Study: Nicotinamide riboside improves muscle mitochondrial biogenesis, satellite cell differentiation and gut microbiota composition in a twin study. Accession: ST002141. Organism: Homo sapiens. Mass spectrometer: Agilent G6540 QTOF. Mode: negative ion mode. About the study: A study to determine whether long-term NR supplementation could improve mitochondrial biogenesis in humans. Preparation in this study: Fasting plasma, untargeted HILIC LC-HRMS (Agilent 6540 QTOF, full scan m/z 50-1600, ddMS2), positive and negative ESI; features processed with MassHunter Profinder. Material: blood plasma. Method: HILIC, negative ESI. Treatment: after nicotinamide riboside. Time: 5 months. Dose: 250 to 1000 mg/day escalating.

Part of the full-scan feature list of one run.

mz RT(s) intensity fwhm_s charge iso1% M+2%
485.000 5 9.4e2 4 - - -
857.007 5 8.6e2 15 - - -
673.000 6 8.9e2 4 - - -
843.006 7 8.5e2 14 - - -
366.994 7 1.0e3 12 - - -
394.994 7 9.2e2 4 - - -
758.996 7 8.6e2 6 - - -
672.993 8 1.1e3 7 - - -
550.997 8 9.2e2 6 - - -
534.998 8 8.9e2 6 - - -
688.992 8 8.7e2 4 - - -
368.991 9 1.1e3 17 - - -
371.000 9 1.1e3 6 - - -
252.988 9 8.1e2 17 - - -
765.004 9 9.9e2 13 - - -
336.995 9 9.8e2 7 - - -
526.989 9 8.9e2 6 - - -
306.999 10 1.2e3 4 - - -
762.997 10 8.9e2 15 - - -
927.013 10 8.1e2 14 - - -
444.990 11 1.2e3 12 - - -
362.990 11 1.1e3 9 - - -
302.988 11 9.7e2 6 - - -
809.002 11 9.3e2 19 - - -
819.007 11 8.3e2 10 - - -
576.995 12 1.1e3 13 - - -
635.004 12 1.0e3 3 - - -
518.992 12 9.9e2 4 - - -
284.994 12 8.7e2 7 - - -
847.003 12 8.5e2 17 - - -
745.007 12 8.5e2 12 - - -
1027.005 12 8.0e2 4 - - -
558.997 12 1.1e3 11 - - -
394.988 12 1.0e3 7 - - -
536.998 12 1.0e3 16 - - -
254.994 12 8.1e2 6 - - -
370.995 13 1.2e3 8 - - -
392.992 13 1.1e3 8 - - -
405.001 13 9.6e2 6 - - -
413.001 13 9.4e2 7 - - -
